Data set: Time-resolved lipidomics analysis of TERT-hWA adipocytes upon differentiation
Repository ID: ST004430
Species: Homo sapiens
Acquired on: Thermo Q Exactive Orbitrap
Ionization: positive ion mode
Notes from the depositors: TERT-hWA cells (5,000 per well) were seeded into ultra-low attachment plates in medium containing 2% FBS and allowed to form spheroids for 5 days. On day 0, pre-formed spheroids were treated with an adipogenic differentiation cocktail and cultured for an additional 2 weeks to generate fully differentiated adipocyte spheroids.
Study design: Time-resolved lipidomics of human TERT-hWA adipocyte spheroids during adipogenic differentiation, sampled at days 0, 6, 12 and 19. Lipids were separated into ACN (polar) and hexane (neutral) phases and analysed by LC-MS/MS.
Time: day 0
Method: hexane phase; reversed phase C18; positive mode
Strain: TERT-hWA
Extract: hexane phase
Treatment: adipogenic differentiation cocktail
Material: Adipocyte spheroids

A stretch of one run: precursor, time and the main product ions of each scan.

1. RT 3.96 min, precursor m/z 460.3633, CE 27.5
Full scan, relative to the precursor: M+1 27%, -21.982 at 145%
57.0708 : 32
74.0608 : 31
74.0972 : 1000
97.0079 : 51
195.1383 : 91
243.1751 : 43

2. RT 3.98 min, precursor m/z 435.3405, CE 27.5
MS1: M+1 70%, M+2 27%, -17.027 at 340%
89.0604 : 842
90.9773 : 321
97.0080 : 1000
155.0705 : 371
164.9210 : 465
272.9430 : 311
347.3500 : 317
350.7358 : 306
401.9482 : 386

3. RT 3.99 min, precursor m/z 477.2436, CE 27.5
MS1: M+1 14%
54.9036 : 23
67.8798 : 22
71.0864 : 49
90.9773 : 146
95.0295 : 22
97.0068 : 116
99.0811 : 108
102.1282 : 32
105.0705 : 25
117.0915 : 33
157.8681 : 21
158.9641 : 25
179.9095 : 25
222.8800 : 54
224.8763 : 50
232.9090 : 27
271.1909 : 576
293.1729 : 416
296.7550 : 24
306.8518 : 40
393.8065 : 29
408.3270 : 25
409.2570 : 1000

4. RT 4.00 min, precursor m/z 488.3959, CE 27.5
78.0821 : 21
80.9486 : 203
90.9774 : 235
97.0081 : 84
98.9197 : 20
102.1283 : 1000
158.9645 : 254
164.9212 : 24
216.9229 : 217
226.9521 : 253
284.8513 : 29
387.0268 : 21
424.0222 : 23
424.2144 : 23
447.2028 : 22

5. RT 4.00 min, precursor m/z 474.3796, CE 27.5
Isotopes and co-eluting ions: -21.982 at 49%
70.0659 : 59
88.0764 : 917
88.1128 : 1000
97.0072 : 79
123.1227 : 25
123.8844 : 24
164.9213 : 23
175.8426 : 24
222.8804 : 26
334.9537 : 27
432.4337 : 33

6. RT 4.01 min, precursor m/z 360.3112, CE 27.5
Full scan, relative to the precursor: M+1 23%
61.0146 : 112
80.9486 : 186
81.0711 : 118
82.0145 : 101
90.9922 : 103
97.0064 : 471
111.1173 : 122
145.9321 : 135
164.9210 : 1000
178.1128 : 137
224.8766 : 423
281.2145 : 130
295.0316 : 105
342.1874 : 123

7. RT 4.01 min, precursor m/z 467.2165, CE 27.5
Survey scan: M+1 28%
50.0737 : 23
71.0744 : 27
80.9486 : 1000
97.0058 : 69
97.0090 : 53
164.9211 : 34
210.9185 : 24
222.8798 : 29
224.7600 : 26
264.2864 : 35
271.1914 : 59
280.8979 : 25
293.1728 : 52
352.8733 : 27
398.8317 : 26
409.2579 : 102

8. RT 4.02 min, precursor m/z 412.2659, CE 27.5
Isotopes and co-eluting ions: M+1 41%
57.0707 : 52
71.0864 : 20
80.9485 : 72
82.9457 : 22
90.9773 : 48
97.0077 : 55
99.0810 : 31
100.0844 : 26
216.9232 : 22
237.0917 : 39
272.1942 : 35
273.1964 : 24
274.1995 : 56
328.0823 : 51
349.2168 : 44
367.2276 : 1000
412.2648 : 62

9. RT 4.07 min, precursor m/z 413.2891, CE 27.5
57.0707 : 46
80.9486 : 70
82.9457 : 59
90.9774 : 53
97.0074 : 26
158.9646 : 27
216.9236 : 40
238.0953 : 29
294.1572 : 26
350.2202 : 59
367.2276 : 96
368.2310 : 1000

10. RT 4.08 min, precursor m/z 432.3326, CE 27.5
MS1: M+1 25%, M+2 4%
65.8937 : 720
65.8959 : 1000
65.8972 : 508
70.0583 : 116
97.0060 : 348
136.9619 : 103
178.8942 : 153
192.8920 : 123
220.8788 : 135
231.7403 : 123
323.6793 : 137
355.7730 : 116
402.2253 : 136

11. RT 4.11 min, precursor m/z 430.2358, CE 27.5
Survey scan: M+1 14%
74.0972 : 534
75.0642 : 41
80.9486 : 86
90.9773 : 228
97.0083 : 122
101.9026 : 39
107.9673 : 67
157.1247 : 32
158.9645 : 138
164.9213 : 90
216.9232 : 40
226.9523 : 105
264.9690 : 37
311.2950 : 569
389.2095 : 1000
419.4676 : 48
430.2367 : 77

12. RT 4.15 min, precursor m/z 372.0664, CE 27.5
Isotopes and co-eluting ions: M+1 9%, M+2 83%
61.9624 : 206
82.9456 : 316
90.9774 : 363
91.0582 : 260
94.0523 : 214
97.0086 : 735
98.9848 : 646
107.9676 : 325
159.0420 : 245
170.8832 : 253
174.9927 : 1000
205.1521 : 260
225.0143 : 226
240.9370 : 261
251.0010 : 281
280.7757 : 263
285.0098 : 285
291.8658 : 251
313.3608 : 226
327.0778 : 443
355.1596 : 216

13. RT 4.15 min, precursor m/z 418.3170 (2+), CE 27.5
65.8303 : 1000
65.8322 : 238
71.0861 : 91
74.7661 : 89
76.0269 : 76
76.5390 : 82
85.3898 : 82
90.9773 : 123
97.0065 : 332
100.7999 : 82
126.2490 : 82
130.1898 : 89
138.7534 : 98
160.9241 : 74
164.9211 : 415
168.0950 : 84
222.8797 : 258
224.8766 : 151
231.9571 : 90
232.9088 : 188
238.0861 : 81
261.4871 : 91
271.1908 : 183
282.8351 : 139
307.8637 : 92
329.2569 : 90
341.2123 : 124
387.4818 : 84
501.8302 : 100
527.8269 : 89
691.0111 : 106
771.1736 : 99

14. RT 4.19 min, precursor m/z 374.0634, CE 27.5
57.0708 : 142
66.0065 : 147
66.0084 : 50
90.9773 : 32
97.0060 : 46
98.9847 : 41
121.0289 : 213
177.0914 : 469
213.1852 : 21
245.1178 : 931
301.1805 : 1000
305.1756 : 82
357.2435 : 44
361.2376 : 134

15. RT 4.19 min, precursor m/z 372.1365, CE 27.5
76.1020 : 296
90.9773 : 535
97.0058 : 566
98.9848 : 1000
104.0997 : 284
125.9144 : 354
142.8218 : 280
174.9924 : 823
285.0101 : 439
286.0105 : 710
327.0783 : 966

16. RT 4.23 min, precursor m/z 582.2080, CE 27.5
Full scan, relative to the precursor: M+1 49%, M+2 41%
82.8883 : 332
89.0604 : 499
95.0811 : 375
97.0085 : 1000
99.9421 : 394
109.8746 : 349
144.8359 : 375
157.0889 : 393
235.1870 : 562
315.7910 : 426
466.2890 : 402

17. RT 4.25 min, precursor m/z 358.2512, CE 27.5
57.0708 : 118
91.0549 : 1000
97.0072 : 518
124.0245 : 82
149.0238 : 344
164.9210 : 840
209.0815 : 147
215.0836 : 419
222.8796 : 369
232.9087 : 153
246.1212 : 113
275.1415 : 102

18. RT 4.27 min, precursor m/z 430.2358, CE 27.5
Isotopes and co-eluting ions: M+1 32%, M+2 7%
80.9485 : 39
90.9773 : 94
97.0075 : 86
158.9642 : 77
164.9204 : 37
226.9518 : 49
311.2948 : 431
389.2094 : 1000
391.6985 : 20
430.2356 : 48

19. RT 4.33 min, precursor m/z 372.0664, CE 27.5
54.0000 : 113
55.0768 : 112
66.0533 : 461
66.0553 : 1000
73.0476 : 157
82.9457 : 172
84.9884 : 132
90.9774 : 161
91.0580 : 379
97.0072 : 510
98.9848 : 562
107.9674 : 148
120.8519 : 107
123.0738 : 126
162.0059 : 122
174.9928 : 470
251.0008 : 279
254.0785 : 124
273.7771 : 135
285.0090 : 181
286.0119 : 186
327.0793 : 323

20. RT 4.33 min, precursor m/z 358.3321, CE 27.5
52.0050 : 41
90.0378 : 44
91.0549 : 501
96.9224 : 67
97.0088 : 94
100.0606 : 40
133.1012 : 39
149.0236 : 257
159.0208 : 52
164.9209 : 1000
209.0813 : 82
215.0836 : 223
222.8796 : 546
232.9084 : 174
247.0059 : 40
275.1410 : 61
289.8956 : 42
336.2641 : 43

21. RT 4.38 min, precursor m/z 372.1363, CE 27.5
57.9824 : 185
60.0818 : 224
72.9774 : 190
73.0476 : 232
82.9456 : 373
90.9773 : 457
91.0581 : 661
95.1328 : 183
97.0059 : 322
97.0087 : 394
98.0305 : 184
98.9847 : 1000
118.9297 : 207
133.1049 : 220
164.1497 : 186
166.8246 : 193
174.9926 : 775
178.8286 : 215
269.9823 : 195
286.0103 : 545
302.9418 : 198
303.0206 : 197
327.0784 : 446
333.8603 : 195
339.9861 : 180

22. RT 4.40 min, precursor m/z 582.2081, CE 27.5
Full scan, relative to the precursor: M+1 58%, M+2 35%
63.8916 : 85
66.0344 : 1000
72.8921 : 92
97.0085 : 230
100.9719 : 93
157.0455 : 96
197.8416 : 98
205.0476 : 102
230.2280 : 87
280.1806 : 85
294.0952 : 116
321.6546 : 84
355.0719 : 140
395.3175 : 100
447.8628 : 104
462.8445 : 106
478.4472 : 97
484.6722 : 93
551.6307 : 106

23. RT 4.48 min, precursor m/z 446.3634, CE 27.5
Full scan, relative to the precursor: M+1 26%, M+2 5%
97.0068 : 177
106.9513 : 105
136.1594 : 68
164.9207 : 446
174.9383 : 92
225.7913 : 75
232.9083 : 62
234.0380 : 59
236.8988 : 84
237.7621 : 68
289.1802 : 71
297.2751 : 69
310.8518 : 146
324.6904 : 64
345.2428 : 1000
401.3059 : 227

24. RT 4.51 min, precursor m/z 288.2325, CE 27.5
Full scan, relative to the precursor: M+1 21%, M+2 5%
90.9773 : 67
97.0082 : 31
112.0181 : 6
112.0425 : 7
113.0603 : 9
120.1433 : 7
144.9100 : 7
183.1013 : 8
188.1555 : 8
199.1059 : 7
220.9355 : 12
288.2328 : 1000

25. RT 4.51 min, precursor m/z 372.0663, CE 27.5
71.8834 : 170
77.8847 : 183
82.9455 : 252
90.9773 : 248
91.0582 : 233
97.0055 : 524
97.0089 : 625
98.9818 : 144
98.9847 : 1000
102.8776 : 171
106.0870 : 213
120.8556 : 176
138.8434 : 174
155.0661 : 198
174.9928 : 570
251.0012 : 325
306.8153 : 191
327.0793 : 301

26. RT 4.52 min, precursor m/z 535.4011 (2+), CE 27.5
80.0553 : 55
85.1019 : 232
87.0447 : 169
89.0604 : 1000
97.0085 : 174
102.0682 : 77
105.0704 : 74
107.0708 : 73
117.0917 : 67
117.8161 : 60
124.0813 : 57
133.0863 : 971
134.0892 : 62
138.8414 : 57
144.2915 : 52
149.1178 : 156
155.0992 : 77
168.8141 : 53
177.1126 : 391
181.9225 : 57
199.1249 : 59
221.1389 : 168
268.1601 : 59
269.2634 : 59
296.5856 : 65
327.2014 : 54
355.8776 : 53
370.8870 : 62
433.7600 : 58
473.6057 : 60
492.0836 : 60
503.9951 : 53
546.3310 : 54
552.9485 : 61
684.9609 : 67
1054.1263 : 59

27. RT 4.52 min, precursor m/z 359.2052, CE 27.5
66.9439 : 32
73.8789 : 26
90.0554 : 28
91.0549 : 44
97.0080 : 88
164.9210 : 1000
164.9994 : 32
170.7952 : 31
173.0686 : 31
197.8112 : 34
216.0871 : 36
222.1181 : 33
222.8797 : 729
232.9083 : 207
290.8659 : 30
302.7191 : 30

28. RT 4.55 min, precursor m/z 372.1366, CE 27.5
60.0817 : 208
73.0476 : 285
82.9457 : 274
90.9773 : 599
91.0580 : 621
97.0085 : 1000
98.9848 : 495
107.9674 : 406
109.9205 : 240
142.8918 : 246
159.0421 : 277
167.2046 : 246
174.9925 : 704
316.9874 : 205
327.0782 : 507

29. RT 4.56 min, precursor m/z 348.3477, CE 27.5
57.0708 : 139
60.0598 : 57
65.9735 : 786
67.0414 : 52
71.0863 : 173
73.0293 : 92
83.9197 : 66
87.0447 : 170
89.0605 : 147
93.9052 : 62
97.0060 : 198
97.0093 : 128
135.8200 : 55
164.9210 : 1000
222.8791 : 328
261.0839 : 56
289.9294 : 112
292.0819 : 85
301.8386 : 68

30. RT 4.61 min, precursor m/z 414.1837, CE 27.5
59.9655 : 84
66.0545 : 668
66.0564 : 292
82.9456 : 120
90.9774 : 122
97.0069 : 360
102.1284 : 171
169.7915 : 98
171.0054 : 157
189.0164 : 261
190.0193 : 232
216.0519 : 87
249.8652 : 80
301.1417 : 519
302.1452 : 1000
303.8187 : 91
327.0789 : 269
345.1784 : 86
356.8307 : 98
360.1436 : 94

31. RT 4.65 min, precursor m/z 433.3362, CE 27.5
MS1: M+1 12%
80.9485 : 467
82.9455 : 529
90.9773 : 872
97.0071 : 860
158.9646 : 558
164.9211 : 1000
200.9682 : 358
222.8799 : 525
309.1225 : 376

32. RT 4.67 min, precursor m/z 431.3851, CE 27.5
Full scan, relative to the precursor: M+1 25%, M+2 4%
67.0550 : 29
80.9486 : 35
81.0707 : 108
83.0863 : 48
90.9773 : 834
93.0704 : 44
95.0834 : 25
95.0862 : 84
97.0071 : 98
97.1016 : 30
105.1008 : 22
107.0861 : 26
109.1018 : 43
111.0811 : 21
118.8608 : 23
121.1016 : 30
131.0861 : 43
142.0898 : 20
158.9644 : 1000
159.9683 : 23
175.1485 : 24
185.9075 : 20
202.0544 : 23
209.1782 : 29
226.9520 : 503
228.1965 : 44
284.1540 : 21
312.2986 : 72

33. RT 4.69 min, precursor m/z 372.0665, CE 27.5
59.9512 : 316
66.9390 : 271
82.9457 : 367
90.9772 : 427
91.0581 : 774
97.0064 : 869
97.0093 : 412
98.9848 : 834
133.0862 : 337
134.1042 : 365
147.0655 : 417
167.8636 : 275
174.9927 : 1000
183.1704 : 281
186.0293 : 313
215.1902 : 285
226.2022 : 302
251.0005 : 367
253.1774 : 347
262.1316 : 283
327.0786 : 814
332.1060 : 351

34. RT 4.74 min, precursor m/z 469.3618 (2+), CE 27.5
65.8443 : 251
65.8463 : 544
69.4382 : 49
71.0398 : 56
71.0863 : 236
73.0658 : 65
80.9487 : 119
85.1019 : 167
87.0447 : 126
89.0604 : 1000
91.8636 : 51
97.0059 : 167
97.0091 : 104
100.1884 : 49
106.8860 : 52
124.0812 : 76
128.9539 : 238
133.0863 : 900
143.9200 : 52
147.9987 : 71
149.1179 : 135
162.9204 : 54
173.2444 : 66
177.1128 : 334
207.0191 : 60
216.9246 : 65
221.1388 : 84
234.9350 : 58
283.1756 : 126
284.1795 : 65
295.7807 : 56
409.7438 : 66
549.0650 : 56
672.0162 : 61
757.7761 : 61
814.2241 : 64

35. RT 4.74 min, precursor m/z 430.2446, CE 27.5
68.9464 : 84
76.0499 : 82
80.9487 : 285
82.9457 : 133
90.9774 : 717
92.9293 : 83
97.0057 : 174
97.0087 : 188
107.9672 : 119
158.9644 : 850
164.9207 : 131
226.9520 : 434
264.0308 : 86
272.7784 : 81
294.0179 : 83
305.1335 : 95
311.2950 : 1000
317.8618 : 85
339.3456 : 99
351.0336 : 115
389.2095 : 261

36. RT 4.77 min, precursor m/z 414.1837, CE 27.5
66.0075 : 329
66.0095 : 231
80.9485 : 51
88.1129 : 69
90.9774 : 125
91.0679 : 52
97.0058 : 118
97.0090 : 95
102.1284 : 133
103.9634 : 51
107.0688 : 47
118.0831 : 48
123.0021 : 48
132.0868 : 48
151.1175 : 49
164.9208 : 67
171.0056 : 165
172.0092 : 120
189.0164 : 322
190.0195 : 155
203.1280 : 49
266.7820 : 56
301.1415 : 508
302.1453 : 1000
327.0789 : 194
372.8255 : 50

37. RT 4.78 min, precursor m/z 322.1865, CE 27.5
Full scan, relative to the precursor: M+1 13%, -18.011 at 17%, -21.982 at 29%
64.9559 : 312
65.8845 : 286
80.9486 : 360
82.9922 : 357
89.0605 : 426
90.9775 : 564
97.0066 : 648
97.0092 : 412
98.0985 : 284
128.9539 : 587
145.1226 : 466
151.0966 : 369
153.0371 : 361
157.0497 : 391
163.8837 : 332
187.0974 : 1000
221.2132 : 343
263.8454 : 380
292.1195 : 304

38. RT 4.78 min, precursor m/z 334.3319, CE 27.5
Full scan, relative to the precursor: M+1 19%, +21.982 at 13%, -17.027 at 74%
52.9769 : 155
54.0001 : 140
57.0708 : 784
59.0500 : 467
66.0500 : 1000
66.0520 : 745
71.0864 : 484
80.9486 : 647
82.9456 : 195
85.1019 : 329
87.0448 : 280
89.0604 : 243
90.9771 : 148
97.0076 : 534
99.1177 : 145
164.9210 : 435
215.1284 : 170
222.8059 : 141
246.9521 : 184
301.0073 : 177

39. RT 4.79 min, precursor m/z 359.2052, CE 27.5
76.0222 : 27
80.9486 : 93
82.9452 : 32
96.9224 : 58
97.0081 : 71
149.0238 : 45
164.9209 : 1000
222.8796 : 536
232.9084 : 135
233.0773 : 32
242.9352 : 27
262.8027 : 31
290.8665 : 31
295.7460 : 32

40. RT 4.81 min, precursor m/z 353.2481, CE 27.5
57.0708 : 1000
66.0732 : 219
71.0864 : 20
80.9486 : 776
83.0864 : 27
90.9773 : 820
95.0862 : 26
97.0067 : 81
97.1018 : 25
148.9357 : 30
158.9645 : 342
164.9210 : 69
216.9232 : 77
226.9526 : 26
241.1230 : 205
297.1855 : 905
338.2204 : 498
353.2459 : 179
